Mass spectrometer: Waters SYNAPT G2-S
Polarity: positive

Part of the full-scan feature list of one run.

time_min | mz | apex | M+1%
22.69 | 446.266 | 2.5e2 | -
22.69 | 491.262 | 4.3e2 | -
22.69 | 496.415 | 3.3e2 | -
22.69 | 849.133 | 2.5e2 | -
22.70 | 313.561 | 2.8e2 | -
22.70 | 516.340 | 2.5e2 | -
22.70 | 768.120 | 2.3e2 | -
22.70 | 468.380 | 2.3e2 | -
22.70 | 868.112 | 4.2e2 | 106
22.70 | 448.247 | 2.8e2 | -
22.70 | 899.071 | 2.4e2 | -
22.70 | 195.118 | 2.3e2 | -
22.71 | 882.109 | 4.0e2 | -
22.71 | 887.078 | 2.8e2 | 76
22.71 | 584.460 | 3.5e2 | -
22.71 | 504.417 | 2.2e2 | -
22.72 | 825.126 | 3.9e2 | -
22.72 | 898.072 | 4.0e2 | -
22.72 | 283.211 | 2.5e2 | -
22.72 | 386.739 | 2.5e2 | -
22.73 | 861.115 | 4.0e2 | -
22.73 | 504.317 | 2.9e2 | -
22.73 | 343.222 | 2.4e2 | -
22.73 | 444.344 | 2.1e2 | -
22.73 | 448.242 | 2.5e2 | -
22.74 | 515.339 | 4.2e2 | -
22.75 | 308.702 | 4.4e2 | -
22.75 | 270.310 | 4.0e2 | -
22.75 | 315.211 | 3.4e2 | -
22.75 | 805.526 | 2.1e2 | -
22.75 | 337.781 | 2.0e2 | -
22.76 | 242.280 | 3.8e2 | -
22.76 | 342.715 | 2.5e2 | -
22.76 | 278.539 | 2.3e2 | -
22.77 | 239.143 | 2.8e2 | -
22.77 | 776.555 | 2.3e2 | -
22.77 | 429.309 | 2.2e2 | -
22.77 | 306.219 | 2.2e2 | -
22.77 | 882.097 | 2.0e2 | -
22.77 | 319.279 | 3.4e2 | -
22.77 | 415.254 | 2.3e2 | -
22.77 | 125.105 | 2.3e2 | -
22.77 | 413.314 | 2.0e2 | -
22.78 | 333.328 | 4.3e2 | -
22.78 | 628.484 | 3.0e2 | -
22.78 | 421.229 | 2.3e2 | -
22.78 | 253.861 | 2.3e2 | -
22.78 | 536.153 | 2.2e2 | -
22.79 | 557.433 | 2.5e2 | -
22.79 | 837.118 | 2.4e2 | -
22.79 | 810.117 | 4.0e2 | -
22.79 | 874.087 | 3.0e2 | -
22.79 | 283.211 | 2.8e2 | -
22.79 | 880.095 | 2.6e2 | -
22.79 | 331.707 | 2.3e2 | -
22.79 | 198.157 | 2.1e2 | -
22.79 | 878.086 | 2.1e2 | -
22.79 | 230.244 | 2.4e2 | -
22.79 | 351.900 | 2.2e2 | -
22.79 | 295.219 | 2.1e2 | -
22.79 | 428.026 | 2.1e2 | -
22.80 | 320.566 | 4.0e2 | -
22.80 | 533.248 | 2.6e2 | -
22.80 | 559.312 | 2.1e2 | -
22.81 | 338.355 | 3.7e2 | -
22.81 | 826.133 | 2.2e2 | -
22.81 | 479.267 | 3.9e2 | -
22.81 | 515.334 | 3.8e2 | -
22.81 | 482.392 | 3.1e2 | -
22.81 | 325.205 | 2.6e2 | -
22.81 | 457.338 | 2.2e2 | -
22.81 | 504.418 | 3.1e2 | -
22.81 | 180.975 | 2.6e2 | -
22.82 | 438.554 | 4.0e2 | -
22.82 | 570.442 | 3.3e2 | -
22.82 | 461.267 | 2.4e2 | -
22.82 | 858.120 | 4.2e2 | -
22.82 | 343.218 | 2.7e2 | -
22.82 | 286.335 | 2.2e2 | -
22.82 | 386.739 | 2.3e2 | -
22.82 | 546.388 | 2.2e2 | -
22.83 | 688.506 | 3.7e2 | -
22.83 | 732.530 | 3.6e2 | -
22.83 | 852.128 | 3.0e2 | -
22.83 | 857.123 | 2.3e2 | -
22.83 | 288.248 | 2.1e2 | -
22.83 | 761.501 | 3.1e2 | -
22.83 | 337.280 | 2.9e2 | -
22.83 | 857.111 | 2.3e2 | -
22.83 | 279.087 | 2.0e2 | -
22.84 | 305.887 | 4.2e2 | -
22.84 | 810.124 | 3.7e2 | 45
22.84 | 874.079 | 4.3e2 | -
22.84 | 339.926 | 2.9e2 | -
22.84 | 877.105 | 2.7e2 | -
22.84 | 601.458 | 2.4e2 | -
22.85 | 320.252 | 2.3e2 | -
22.85 | 387.244 | 2.0e2 | -
22.85 | 898.066 | 3.6e2 | -
22.85 | 888.102 | 2.6e2 | -
22.85 | 672.509 | 2.5e2 | -
22.85 | 104.991 | 2.4e2 | -
22.85 | 559.317 | 2.3e2 | -
22.85 | 716.535 | 3.4e2 | -
22.85 | 448.244 | 2.8e2 | -
22.85 | 461.263 | 2.5e2 | -
22.85 | 265.259 | 2.4e2 | -
22.86 | 496.410 | 3.4e2 | -
22.86 | 314.877 | 4.0e2 | -
22.87 | 644.472 | 3.3e2 | -
22.87 | 239.145 | 2.1e2 | -
22.87 | 688.508 | 4.3e2 | 48
22.87 | 492.269 | 2.4e2 | -
22.87 | 342.716 | 2.2e2 | -
22.87 | 614.477 | 2.1e2 | -
22.87 | 320.567 | 3.5e2 | -
22.87 | 533.247 | 2.4e2 | -
22.87 | 540.441 | 2.4e2 | -
22.87 | 479.262 | 2.2e2 | -
22.88 | 369.235 | 2.8e2 | -
22.88 | 526.419 | 2.8e2 | -
22.89 | 157.972 | 2.1e2 | -
22.91 | 532.750 | 3.5e2 | -
22.91 | 285.284 | 3.4e2 | -
22.92 | 600.464 | 2.4e2 | -
22.93 | 541.438 | 2.0e2 | -
22.94 | 874.128 | 3.7e2 | -
22.94 | 444.551 | 3.2e2 | -
22.94 | 386.741 | 3.1e2 | -
22.94 | 330.248 | 2.9e2 | -
22.94 | 948.562 | 2.4e2 | -
22.94 | 761.513 | 2.1e2 | -
22.94 | 824.115 | 2.1e2 | -
22.94 | 894.100 | 3.5e2 | -
22.94 | 195.119 | 2.4e2 | -
22.94 | 658.497 | 2.3e2 | -
22.95 | 890.088 | 3.8e2 | -
22.95 | 863.118 | 3.7e2 | -
22.95 | 628.479 | 3.3e2 | -
22.95 | 291.215 | 3.5e2 | -
22.95 | 492.273 | 3.3e2 | -
22.95 | 268.866 | 3.0e2 | -
22.95 | 869.124 | 2.8e2 | -
22.95 | 880.101 | 2.5e2 | 61
22.95 | 896.094 | 2.4e2 | -
22.95 | 893.085 | 2.0e2 | -
22.95 | 869.113 | 3.7e2 | -
22.95 | 448.246 | 2.5e2 | -
22.95 | 874.081 | 2.1e2 | -
22.95 | 369.237 | 2.1e2 | -
22.96 | 308.703 | 4.1e2 | -
22.96 | 894.112 | 3.4e2 | -
22.96 | 306.221 | 2.9e2 | -
22.96 | 342.712 | 2.5e2 | -
22.96 | 863.619 | 2.4e2 | -
22.96 | 880.113 | 3.1e2 | -
22.96 | 855.135 | 2.7e2 | -
22.96 | 309.318 | 2.3e2 | -
22.97 | 861.131 | 3.3e2 | -
22.97 | 513.299 | 2.2e2 | -
22.97 | 874.122 | 4.1e2 | -
22.97 | 853.132 | 3.6e2 | -
22.98 | 342.716 | 2.2e2 | -
22.98 | 858.116 | 3.0e2 | -
22.98 | 482.395 | 2.6e2 | -
22.99 | 314.875 | 3.5e2 | -
22.99 | 672.514 | 2.8e2 | -
22.99 | 869.621 | 2.5e2 | -
22.99 | 283.259 | 2.1e2 | -
22.99 | 805.521 | 2.9e2 | -
22.99 | 504.313 | 2.9e2 | -
22.99 | 513.234 | 2.6e2 | -
23.00 | 468.379 | 3.7e2 | -
23.00 | 351.896 | 2.7e2 | -
23.00 | 429.309 | 2.4e2 | -
23.00 | 285.283 | 2.1e2 | -
23.00 | 894.103 | 4.0e2 | 45
23.00 | 313.560 | 2.6e2 | -
23.01 | 305.891 | 2.7e2 | -
23.02 | 444.549 | 3.1e2 | -
23.02 | 645.486 | 3.1e2 | -
23.02 | 870.118 | 2.9e2 | -
23.02 | 912.075 | 2.6e2 | -
23.02 | 910.058 | 3.5e2 | -
23.02 | 309.322 | 4.0e2 | -
23.02 | 338.959 | 3.0e2 | -
23.02 | 239.143 | 2.4e2 | -
23.03 | 295.219 | 3.0e2 | -
23.03 | 810.126 | 2.7e2 | -
23.03 | 314.877 | 2.6e2 | -
23.03 | 320.566 | 2.6e2 | -
23.03 | 171.146 | 2.3e2 | -
23.03 | 875.128 | 2.2e2 | -
23.03 | 291.552 | 2.5e2 | -
23.03 | 888.134 | 2.4e2 | -
23.04 | 337.280 | 3.8e2 | -
23.04 | 343.221 | 3.3e2 | -
23.04 | 335.335 | 2.9e2 | -
23.04 | 315.209 | 2.6e2 | -
23.04 | 283.546 | 2.1e2 | -
